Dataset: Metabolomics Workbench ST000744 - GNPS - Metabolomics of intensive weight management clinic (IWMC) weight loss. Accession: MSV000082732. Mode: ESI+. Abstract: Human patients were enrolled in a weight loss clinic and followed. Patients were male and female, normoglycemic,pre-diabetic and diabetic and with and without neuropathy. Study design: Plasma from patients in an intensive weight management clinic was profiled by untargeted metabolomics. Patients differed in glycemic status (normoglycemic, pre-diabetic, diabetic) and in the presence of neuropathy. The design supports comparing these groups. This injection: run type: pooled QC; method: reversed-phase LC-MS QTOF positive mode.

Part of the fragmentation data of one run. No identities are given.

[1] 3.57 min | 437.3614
major: [377.126 261.043]
moderate: [420.380 419.352 401.343 217.054]
minor: [419.394 402.353 396.301 395.136 392.285 383.325 378.135 377.194 377.008 303.127 279.055 262.046 256.963 246.990 235.063 233.221 221.225 160.990 149.024 113.028]

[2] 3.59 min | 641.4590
major: [641.464]
minor: [639.410 639.386 624.545 624.373 623.432 606.499 597.199 583.422 583.404 582.410 582.385 581.416 581.272 579.787 579.239 534.171 458.396 448.383 447.381 413.267 363.293 361.230 301.139 251.170 251.115 219.173 59.063]

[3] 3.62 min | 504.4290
major: [504.427 446.374 428.364]
moderate: [469.350]
minor: [487.360 487.297 446.402 391.267 337.202 313.267 187.143 165.089 149.023 59.061]

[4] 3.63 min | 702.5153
major: [702.516]
moderate: [423.344 301.139 177.091]
minor: [685.388 642.331 642.243 503.281 424.358 424.335 391.294 312.336 309.182 302.141 261.152 184.069 177.111 133.065 59.069]

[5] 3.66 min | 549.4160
major: [549.416]
moderate: [540.904 489.254]
minor: [547.336 541.403 532.443 532.386 532.275 532.152 531.433 516.121 514.432 503.306 496.421 414.765 406.248 377.136 341.341 335.121 317.107 280.234 279.233 265.165 221.139 177.111 160.990 133.085 89.060]

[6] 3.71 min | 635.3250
major: [635.328]
moderate: [579.266 523.200]
minor: [633.318 618.429 577.471 467.138 417.158 411.076 361.095 355.220 353.211 335.184 335.164 305.035 279.116 271.206 241.197 223.051 219.174 215.143 163.112 147.078 59.062]

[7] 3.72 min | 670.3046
major: [653.285]
moderate: [670.308 597.216]
minor: [653.380 653.352 541.157]

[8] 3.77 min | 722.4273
major: [722.421 413.263]
moderate: [705.479 705.432 662.396]
minor: [705.392 705.253 704.546 662.305 607.534 580.360 555.297 444.348 393.285 391.283 343.258 332.225 247.207 133.081 104.107 88.112]

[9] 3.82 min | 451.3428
major: [451.349]
moderate: [59.062]
minor: [434.365 434.308 433.423 433.368 416.374 416.353 392.303 392.279 391.239 388.379 365.977 330.987 279.235 173.084 149.023 133.067 61.086 61.072 60.081 60.066]

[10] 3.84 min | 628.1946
major: [628.196 371.102 355.071]
moderate: [593.158 445.121 429.090 341.019 297.082 281.051 266.999 223.064]
minor: [611.171 389.113 241.074 207.032]

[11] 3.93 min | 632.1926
major: [632.194 373.100]
moderate: [615.173 597.157 449.124 447.118 375.094 374.099 372.105 371.103 359.065 358.068 357.065 345.015 283.048 268.997]
minor: [448.122 433.089 432.085 431.088 356.067 355.068 343.027 299.078 270.000 225.069 224.064 223.061]

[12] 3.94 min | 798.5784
major: [780.554 391.284]
moderate: [184.073 149.022]
minor: [408.310 279.159 261.149 167.034]

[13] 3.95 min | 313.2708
major: [149.023 91.055]
moderate: [205.087]
minor: [296.194 281.238 239.068 65.040]

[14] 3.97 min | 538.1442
major: [538.148 521.119 281.052 223.063 207.032]
moderate: [503.112 299.061 297.082]
minor: [521.423 521.376 503.419 485.445 480.263 415.034 404.301 386.312 386.292 385.292 371.269 265.019 248.989 225.045 165.092 147.067]

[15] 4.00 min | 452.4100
major: [435.382 417.375]
minor: [434.412 391.286 381.350 347.297 319.261 305.239 301.251 291.228 277.241 261.252 239.142 175.153 174.148 161.145 93.067 60.066 59.061]

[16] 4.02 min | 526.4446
major: [526.449]
moderate: [509.400 491.449 473.446 88.112]
minor: [509.463 509.216 491.390 491.096 473.432 459.398 415.036 413.273 413.257 413.247 326.977 315.286 291.180 185.076 184.071 135.061 133.085 59.068]

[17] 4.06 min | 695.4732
major: [580.538]
moderate: [695.467]
minor: [678.488 678.458 579.549 489.178 415.293 407.263 219.175]

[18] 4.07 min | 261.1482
major: [160.035 158.995 140.004 99.979 98.975]
moderate: [244.115 160.007 159.028 141.037 141.002 98.982]
minor: [261.146 140.964 88.114 54.990]

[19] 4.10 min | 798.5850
major: [780.549 391.285]
moderate: [184.073 149.023]
minor: [408.310 279.158 261.149 167.034]

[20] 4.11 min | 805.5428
major: [805.549 415.272 414.268 413.265]
minor: [745.504]

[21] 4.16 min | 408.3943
major: [391.286 149.023]
moderate: [279.159 167.034]
minor: [261.148 71.087]

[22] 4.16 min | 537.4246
major: [537.421]
moderate: [59.062]
minor: [520.458 519.437 505.427 477.329 477.309 477.294 377.313 326.967 282.050 146.155 59.078]

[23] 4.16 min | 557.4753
major: [539.469 465.431 437.436]
moderate: [540.461 371.238 133.087]
minor: [279.153 167.159 89.061]

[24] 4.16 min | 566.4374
major: [566.433 369.351]
minor: [549.368 548.366 506.940 373.072 259.251 229.191 177.166 161.136 147.112 137.128 88.111]

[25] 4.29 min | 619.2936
major: [619.295]
moderate: [589.288]
minor: [602.414 589.317 563.228 559.443 559.365 541.457 533.228 515.299 507.182 473.281 361.157 339.244 117.009]

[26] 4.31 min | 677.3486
major: [677.351 617.178]
moderate: [617.449]
minor: [641.462 641.438 619.417 619.397 617.404 617.280 616.183 616.164 579.534 558.161 543.369 413.267 399.298 398.301 319.193 184.072 101.110 100.119 59.062]

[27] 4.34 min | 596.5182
major: [596.514 579.490 561.491]
moderate: [543.474]
minor: [579.391 533.494 525.468 515.479 507.457 463.377 447.409 327.201 177.113 133.092 133.084 119.083]

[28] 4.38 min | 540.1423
major: [540.144 523.117 283.049 282.052 281.051 225.062 223.062]
moderate: [523.410 505.107 301.059 299.073 297.084 224.065 209.028 208.030 207.031]
minor: [523.470 523.435 523.388 522.417 505.470 496.296 487.389 480.272 473.412 417.032 343.012 300.061]

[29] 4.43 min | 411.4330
major: [411.433 88.113]
moderate: [324.328 293.282 281.242 109.103 59.062]
minor: [394.297 394.283 393.374 351.126 324.312 311.299 275.276 221.187 213.188 197.193 181.152 151.028 150.027 133.142 121.098 111.115 83.089 81.068 74.094 67.056 57.077]

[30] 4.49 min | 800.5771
major: [800.576 782.567]
moderate: [184.073]

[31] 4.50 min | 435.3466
major: [435.350 418.163]
minor: [417.373 417.339 375.334 365.271 351.255 337.235 336.181 323.219 309.207 295.190 291.201 281.176 277.180 229.000 153.054 147.118 125.059]

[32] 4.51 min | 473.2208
major: [473.223 417.160]
moderate: [361.097 147.020]
minor: [305.035 229.002 210.992 165.031 147.117]

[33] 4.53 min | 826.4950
major: [826.496 808.584]
moderate: [184.074]
minor: [823.887 608.339 419.316 391.288 390.167 185.074]

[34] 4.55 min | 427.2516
major: [427.251]
moderate: [247.063 179.000 164.985]
minor: [410.416 410.368 409.377 383.183 367.023 329.150 261.079 194.995 180.979 176.987 165.089 105.023]

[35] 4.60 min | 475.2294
major: [475.227 419.163]
moderate: [418.162]
minor: [417.160 363.198 363.099 362.094 361.092 335.173 305.031 279.114 149.025 148.025 147.114 147.020]

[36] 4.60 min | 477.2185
major: [417.160 361.097 335.177]
moderate: [477.216 305.033 279.115 271.205 223.052 215.142]
minor: [243.175 213.164 193.039 159.079]

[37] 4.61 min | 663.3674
major: [663.367]
moderate: [643.297 622.311 621.305]
minor: [607.400 605.299 603.412 566.243 565.244 556.087 552.059 540.088 525.890 509.214 509.191 490.054 478.077 453.123 401.993 401.973 279.118 271.200 186.087 185.082 185.072 184.073 59.063]

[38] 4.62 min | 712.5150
major: [712.508]
moderate: [694.380 621.282 88.113]
minor: [694.560 668.432 668.312 644.300 644.275 621.338 621.303 184.077 90.119 89.118]

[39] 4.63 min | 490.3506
major: [473.319 417.255 361.194]
moderate: [305.132]
minor: [305.152 249.071 100.113]

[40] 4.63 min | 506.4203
major: [506.427 433.262 377.190 377.092 321.033 88.113]
moderate: [489.329 489.307 489.290 489.227 489.210 489.195 488.337 433.148 385.299 321.020 227.196 147.022]
minor: [433.168 403.355 320.011 265.056]

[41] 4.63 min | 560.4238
major: [560.428]
moderate: [525.427 88.113]
minor: [525.358 320.261 165.092]

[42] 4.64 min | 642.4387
major: [625.321]
moderate: [642.437 625.404 569.264 513.195 512.193]
minor: [624.322 568.257 511.190 505.351 487.343 456.135 385.295 119.088]

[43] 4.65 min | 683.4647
major: [623.318]
moderate: [622.312 567.255 511.190 510.186]
minor: [621.310 566.251 509.185 455.129 336.179]

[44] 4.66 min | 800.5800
major: [800.576 782.566]
moderate: [184.072]

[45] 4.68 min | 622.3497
major: [566.251 510.188 509.186 454.127]
moderate: [565.249 453.123 434.158 336.181 335.177 280.118 279.114 272.209 271.205 224.055 223.051]
minor: [620.334 433.154 398.062 397.060 377.090 321.028 298.128 297.125 244.178 241.062 216.146 215.143 159.079]

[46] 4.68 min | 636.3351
major: [622.326 621.309 621.290 509.183]
moderate: [636.341 619.310 601.450 565.265 219.175]
minor: [184.078]

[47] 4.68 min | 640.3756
major: [623.317]
moderate: [567.256 566.253 511.193 510.190]
minor: [622.316 509.186 455.130 454.128 337.185 336.182 335.178 281.122 280.119 279.115 272.210 224.056 223.052]

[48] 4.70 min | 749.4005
major: [749.411 129.103]
moderate: [719.242 643.297 184.070 87.057]
minor: [719.309 708.258 708.232 708.214 643.330 643.250 622.328 621.337 621.315 621.293 565.240 510.168 129.144 129.052 128.120]

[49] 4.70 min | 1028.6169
major: [638.336 621.312]
moderate: [1028.614 565.251]
minor: [509.184]

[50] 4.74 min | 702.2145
major: [702.213 445.120 429.089 371.102 355.071]
moderate: [667.175 341.018 297.082 281.051 266.999 223.064]
minor: [685.188 651.144 644.294 643.290 519.141 503.108 463.130 415.039 315.092 221.083 207.031 149.045 147.065]

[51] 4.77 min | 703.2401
major: [668.180 643.293 446.119 445.120 430.090 429.090 372.100 371.101 356.071 355.070]
moderate: [520.142 342.018 341.019 298.083 297.082 282.050 281.051 268.000 266.998 224.064 223.063]
minor: [686.182 652.147 645.294 644.300 315.092 207.031 184.072]
